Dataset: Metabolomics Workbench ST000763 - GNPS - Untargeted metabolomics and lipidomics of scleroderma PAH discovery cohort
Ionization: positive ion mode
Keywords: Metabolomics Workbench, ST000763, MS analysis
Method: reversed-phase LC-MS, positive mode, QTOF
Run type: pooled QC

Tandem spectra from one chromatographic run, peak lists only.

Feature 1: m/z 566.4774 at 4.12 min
strong (>30%): 369.3500 566.4728
medium (5-30%): 88.1133
weak (<5%): 147.1176 161.1349 243.2091 479.3759

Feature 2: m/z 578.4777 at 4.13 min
strong (>30%): 561.4833
medium (5-30%): 479.3700 525.4634 543.4723
weak (<5%): 279.2313 280.2353 348.1772 419.3509 435.3412 449.3664 460.3082 461.3625

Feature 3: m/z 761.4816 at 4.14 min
strong (>30%): 219.1747 614.1791 701.3995
medium (5-30%): 184.0770 185.0765 371.2297 616.1761 632.3295 699.3920 701.2317 701.5211 717.3286 743.5293 744.4454 744.5457
weak (<5%): 179.1044 579.4501 617.1725 699.3024 701.1959 743.2907 744.4652

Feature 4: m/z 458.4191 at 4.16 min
strong (>30%): 88.1136 458.4206
medium (5-30%): 397.2938 398.2943 441.3196
weak (<5%): 88.0751 137.1244 173.0425 286.1779 315.1814 423.3987 441.3474 441.3883

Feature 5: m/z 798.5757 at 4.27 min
strong (>30%): 391.2843
medium (5-30%): 149.0235 167.0337 184.0732 279.1581 780.5505
weak (<5%): 261.1486 408.3127

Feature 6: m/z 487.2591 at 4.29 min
strong (>30%): 353.1876 487.2601
weak (<5%): 83.0525 88.1144 89.1133 97.0760 119.0816 147.0780 147.1177 159.0216 171.1205 211.0489 211.0575 215.0822 267.1086 307.2533 322.9990 323.1794 373.3287 427.1885 427.2687 429.2637

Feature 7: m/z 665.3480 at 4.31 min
strong (>30%): 665.3411
medium (5-30%): 119.0842 133.0677 237.1651 411.1768 429.1818 441.1863 531.2725 603.4384 605.3935 605.4425
weak (<5%): 88.1156 235.1509 237.1496 279.1239 413.2005 429.1997 603.1574 603.4278 605.1973 605.2390 623.4329

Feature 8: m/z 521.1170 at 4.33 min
strong (>30%): 207.0323 223.0635 281.0509
medium (5-30%): 299.0608 414.9041
weak (<5%): 59.0645 100.1055 239.2268 256.9722 297.0785 299.0815 398.8510 414.9774 434.2513 476.9985 503.0864 503.1165

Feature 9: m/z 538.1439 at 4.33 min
strong (>30%): 207.0324 223.0635 281.0511 521.1163 538.1440
medium (5-30%): 297.0816 299.0619 503.1010
weak (<5%): 191.0019 225.0406 265.0205 415.0330

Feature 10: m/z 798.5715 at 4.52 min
strong (>30%): 391.2816 798.5604
medium (5-30%): 149.0219 184.0724 780.5537
weak (<5%): 167.0326 261.1497 279.1559 408.3163

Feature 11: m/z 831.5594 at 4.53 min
strong (>30%): 831.5544
medium (5-30%): 184.0741 219.1722 231.1745 413.2644 441.2977 572.2965 702.3722 796.5168
weak (<5%): 484.2153 590.2544 684.4006 744.5203 758.4281 771.4752 771.5124 773.5475 814.4024 814.4395 814.4800 814.5338 828.9934

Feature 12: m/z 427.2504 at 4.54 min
strong (>30%): 427.2508
medium (5-30%): 164.9853 179.0010 247.0643
weak (<5%): 88.1131 176.9838 180.9729 195.0018 219.0304 261.0782 261.0932 263.0520 267.2726 329.1422 410.4058 410.4276

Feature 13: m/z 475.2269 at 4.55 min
strong (>30%): 418.1623 419.1644 475.2272
medium (5-30%): 147.0201 363.1007 417.1602
weak (<5%): 148.0233 149.0262 165.0300 228.9990 279.1130 305.0347 307.0376 335.1763 361.0935 362.0994

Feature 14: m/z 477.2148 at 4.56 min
strong (>30%): 279.1140 335.1769 361.0960 417.1580
medium (5-30%): 213.1633 215.1424 223.0513 243.1739 271.2051 305.0335 477.2145
weak (<5%): 57.0725 147.0209 147.1164 159.0796 193.0400 205.0407 241.0620 281.1288 297.1263

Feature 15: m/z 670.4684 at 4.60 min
strong (>30%): 670.4658
medium (5-30%): 119.0875 385.3046 487.3446 505.3561 625.3242 625.4037 629.3259
weak (<5%): 239.2386 385.2885 413.2689 414.3139 491.3277 507.3044 558.1630 588.3984 588.4313 597.2062 621.3126 625.4404 666.3765 668.3307

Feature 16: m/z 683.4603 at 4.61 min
strong (>30%): 623.3164
medium (5-30%): 510.1896 511.1906 566.2494 567.2527 622.3123 624.4305
weak (<5%): 337.1833 454.1205 455.1266 500.4421 509.1885 621.3084

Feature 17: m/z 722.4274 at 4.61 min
strong (>30%): 102.1289 621.3110 722.4272
weak (<5%): 60.0834 100.1129 101.1109 509.1882 565.2498 623.3134 720.1270

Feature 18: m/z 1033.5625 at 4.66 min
strong (>30%): 413.2659 643.2875 1033.5676

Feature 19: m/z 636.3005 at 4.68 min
strong (>30%): 619.2952 621.2999
medium (5-30%): 184.0768 279.1112 509.1656 509.1796 565.1995 565.2275 565.2543 576.2339 636.3059
weak (<5%): 335.1747

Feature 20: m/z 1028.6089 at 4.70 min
strong (>30%): 621.3085 638.3351
medium (5-30%): 565.2472 1028.6027
weak (<5%): 391.2809 509.1855

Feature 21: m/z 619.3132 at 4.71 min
strong (>30%): 546.1534 560.1733
medium (5-30%): 321.1581 337.1599 431.1452 509.1862 565.2541 589.2853

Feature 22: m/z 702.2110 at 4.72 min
strong (>30%): 341.0179 355.0698 371.1011 429.0883 445.1196 702.2106
medium (5-30%): 207.0323 223.0632 266.9993 281.0514 297.0823 315.0923 519.1384 644.2925 667.1747
weak (<5%): 147.0655 149.0444 463.1304 503.1071 643.2892 651.1431 685.1846

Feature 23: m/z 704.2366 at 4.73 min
strong (>30%): 223.0636 341.0183 343.0157 355.0699 356.0700 357.0683 371.1009 372.1019 373.0995 429.0883 430.0888 431.0869 445.1199 446.1203 447.1183 644.2922 669.1725
medium (5-30%): 266.9993 281.0511 283.0495 297.0824 342.0197

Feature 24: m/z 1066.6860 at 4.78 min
strong (>30%): 1066.7017
medium (5-30%): 165.0907 429.3721 1049.6740
weak (<5%): 428.3672 445.3925 446.3987 621.3143

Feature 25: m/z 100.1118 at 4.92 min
strong (>30%): 55.0577 83.0876 100.1148
weak (<5%): 53.0409 58.0693 59.0673 81.0716

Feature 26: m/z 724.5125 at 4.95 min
strong (>30%): 724.5170
medium (5-30%): 683.2357
weak (<5%): 55.0599 88.1140 100.1147 102.1293 103.1326 184.0755 327.2045 400.9929 413.2725 505.3631 623.3264 625.4022 625.4332 662.3372 665.4247 667.1917 683.2065 707.4157 707.4420 707.4927

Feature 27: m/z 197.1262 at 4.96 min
strong (>30%): 113.0360 138.0559 155.0816 155.9754
medium (5-30%): 79.0576 88.1106 113.0564 113.0681 141.0822 152.9233 180.1021
weak (<5%): 110.0641 137.1148

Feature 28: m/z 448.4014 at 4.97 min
strong (>30%): 430.3971 448.4052
medium (5-30%): 165.0919 166.0965 167.0960 431.3666
weak (<5%): 88.1118 139.0780 164.1070 166.1099 176.1136 205.1386 398.3433 413.3715 430.4410 431.3888

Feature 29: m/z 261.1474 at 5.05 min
strong (>30%): 98.9774 99.9797 140.0013 159.0354
medium (5-30%): 54.9906 88.1099 141.0039 158.9958 160.0340 200.0551 201.0573
weak (<5%): 59.0625

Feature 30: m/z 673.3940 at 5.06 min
strong (>30%): 184.0773 416.0562 521.3875 615.1767 615.2214 656.4434 656.4684 673.3859
medium (5-30%): 119.0841 165.0860 241.2512 387.2984 497.2970 522.3886
weak (<5%): 221.0896

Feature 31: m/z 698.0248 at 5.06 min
strong (>30%): 514.4594 515.4619 638.4514 639.4549
medium (5-30%): 638.1591 698.0231
weak (<5%): 146.9819 492.4750 521.1416 594.1769

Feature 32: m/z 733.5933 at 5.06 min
strong (>30%): 675.5426
medium (5-30%): 184.0732 733.5923

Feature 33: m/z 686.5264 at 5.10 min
strong (>30%): 184.0722 638.4479 675.5433 686.5204
medium (5-30%): 474.4676 514.4594 639.4572 645.2919 669.4345
weak (<5%): 100.1217 369.3555 391.2826 413.2584 429.3651 459.4204 492.4654 545.4534 645.3209 656.9965 668.4671 669.4966 676.5427

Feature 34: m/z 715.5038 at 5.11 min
strong (>30%): 616.1753 715.5001
medium (5-30%): 656.4283
weak (<5%): 184.0730 185.0732 532.4268 697.5177

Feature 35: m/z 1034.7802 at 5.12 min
strong (>30%): 413.2646 414.2687 643.2867 644.2911 697.5302 1034.7711
medium (5-30%): 514.4643 643.3212 644.2513 697.4989 698.5197 700.4775 806.0295 823.3154 857.6148 972.9232 973.9691 974.4999 1003.8712 1003.9124
weak (<5%): 165.0893 981.7325

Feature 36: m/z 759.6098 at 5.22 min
strong (>30%): 701.5574
medium (5-30%): 184.0734 759.6078

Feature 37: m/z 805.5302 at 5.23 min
strong (>30%): 723.5377 805.5394
medium (5-30%): 540.4751 664.4710
weak (<5%): 184.0723 413.2670 414.2685

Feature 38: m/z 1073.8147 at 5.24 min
strong (>30%): 723.5388 1073.8131
medium (5-30%): 664.4657 724.5410
weak (<5%): 540.4723

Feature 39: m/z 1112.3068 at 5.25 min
strong (>30%): 723.5381 1112.3082
medium (5-30%): 701.5433 724.5461 1082.3068
weak (<5%): 540.4761 587.1853 664.4617 664.4870 665.4631 701.5753 712.5406 713.0355 721.4146 725.5568 739.5085 740.5067 741.5287 800.5156 863.5169 1081.7999 1108.9899

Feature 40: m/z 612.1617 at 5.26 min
strong (>30%): 223.0629 281.0514 297.0826 355.0707 612.1643
medium (5-30%): 207.0319 266.9997 299.0619 371.0998 373.0833 595.1380
weak (<5%): 265.0193

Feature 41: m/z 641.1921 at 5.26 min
strong (>30%): 641.1953
medium (5-30%): 624.3314 624.3548
weak (<5%): 250.1733 282.0436 337.1891 511.1827 581.2848 606.4966 623.3455 624.2977

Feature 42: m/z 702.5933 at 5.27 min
strong (>30%): 184.0731 185.0763
medium (5-30%): 684.5517
weak (<5%): 125.0000 700.3191

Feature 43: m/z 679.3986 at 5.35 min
strong (>30%): 59.0629 184.0725 185.0774 619.1786
medium (5-30%): 124.9972 186.0778 618.1879 621.3409
weak (<5%): 617.1882 619.1340

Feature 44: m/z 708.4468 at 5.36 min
strong (>30%): 88.1135 621.3461
medium (5-30%): 184.0759 567.4442 593.5078 649.4816 649.5109 691.4919

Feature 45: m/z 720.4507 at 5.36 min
strong (>30%): 621.3463
medium (5-30%): 100.1125 184.0728 616.1769 674.2253
weak (<5%): 149.0159 185.0764 313.1505 391.2846 615.1754 713.5646

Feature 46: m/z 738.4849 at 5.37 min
strong (>30%): 721.5245 738.4845
medium (5-30%): 88.1126 545.4886 703.5125
weak (<5%): 159.0298 184.0751 263.2331 265.2504 281.2518 403.2476 405.2610 421.2606 423.2746 439.2687 527.4725 563.4976 736.1545

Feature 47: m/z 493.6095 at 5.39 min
strong (>30%): 430.3741
medium (5-30%): 102.1282 429.3738
weak (<5%): 103.1315 165.0902 364.1783 429.0071 445.3619 448.3485 476.2980

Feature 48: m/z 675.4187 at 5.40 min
strong (>30%): 184.0733 675.4258
medium (5-30%): 615.1871 617.1806
weak (<5%): 124.9970 544.1422 616.1613 616.2056 657.5392

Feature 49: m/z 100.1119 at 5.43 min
strong (>30%): 55.0581 83.0883 100.1146
weak (<5%): 53.0428 58.0696

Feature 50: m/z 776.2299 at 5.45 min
strong (>30%): 281.0520 341.0187 355.0703 371.1017 429.0892 445.1208 503.1077 741.1942 776.2288
medium (5-30%): 207.0328 223.0644 266.9999 297.0837 389.1126 415.0375 519.1400
weak (<5%): 147.0658 149.0446 221.0848 593.4544 717.4445 725.1665

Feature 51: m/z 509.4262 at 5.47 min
strong (>30%): 509.4306
medium (5-30%): 59.0635 151.0761 165.0894 446.3641 451.3773 491.4619
weak (<5%): 177.0903 179.1104 215.1391 223.0524 225.0012 233.1590 321.2467 391.3174 409.3214 409.3414 422.2691 451.4012

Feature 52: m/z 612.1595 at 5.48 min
strong (>30%): 281.0532 297.0825 355.0677 595.1385 612.1629
medium (5-30%): 207.0307 223.0626 267.0005 299.0604 371.1009 373.0814
weak (<5%): 265.0257 341.0239 400.9821 415.0313 505.0885 563.0633

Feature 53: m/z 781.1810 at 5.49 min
strong (>30%): 781.1895
medium (5-30%): 184.0736
weak (<5%): 185.0778 281.0467 283.0485 343.0165 344.0163 345.0126 356.0682 357.0631 358.0688 359.0636 371.0956 372.1005 373.1008 374.1040 431.0934 433.0813 447.1178 448.1180 449.1174 746.1882

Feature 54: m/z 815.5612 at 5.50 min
strong (>30%): 219.1745 815.5613
medium (5-30%): 233.1914 757.5496 798.5457
weak (<5%): 184.0732 185.0778 362.1591 389.1822 601.5163 609.2844 626.4937 626.5183 632.4653 730.5006 730.5346 732.5715 752.5403 756.4521 756.5463 756.5729 757.5100

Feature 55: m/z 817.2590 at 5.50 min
strong (>30%): 730.5370 817.2576
medium (5-30%): 59.0630 184.0737 219.1745 800.5233
weak (<5%): 179.1056 470.2253 526.2883 632.3372 688.3940 744.4553 752.5044 759.5757 814.6533

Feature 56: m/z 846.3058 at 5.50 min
strong (>30%): 219.1782 846.3040
medium (5-30%): 88.1137 179.1069 450.2999 470.2166 502.3324 569.4581 583.3798 663.4946 731.5481 752.5068 776.4964 776.5239 786.4509 787.4764
weak (<5%): 184.0782 220.1886

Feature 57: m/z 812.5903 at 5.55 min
strong (>30%): 754.5341
medium (5-30%): 184.0726 627.5228 752.5192
weak (<5%): 626.5193 794.5996

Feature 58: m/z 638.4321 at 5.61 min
strong (>30%): 621.3094 638.4336
medium (5-30%): 88.1131 509.1841 565.2473
weak (<5%): 223.0499 271.2008 279.1133 335.1752 453.1211

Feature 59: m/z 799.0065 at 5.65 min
strong (>30%): 149.0178 184.0780 613.5281 614.5170 757.5378 799.0032
medium (5-30%): 113.1316 391.2634 391.2913 779.5602

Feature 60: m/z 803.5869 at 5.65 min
strong (>30%): 219.1743 220.1778 786.5320
medium (5-30%): 221.1806 620.4724 730.4655 744.4641
weak (<5%): 203.1426
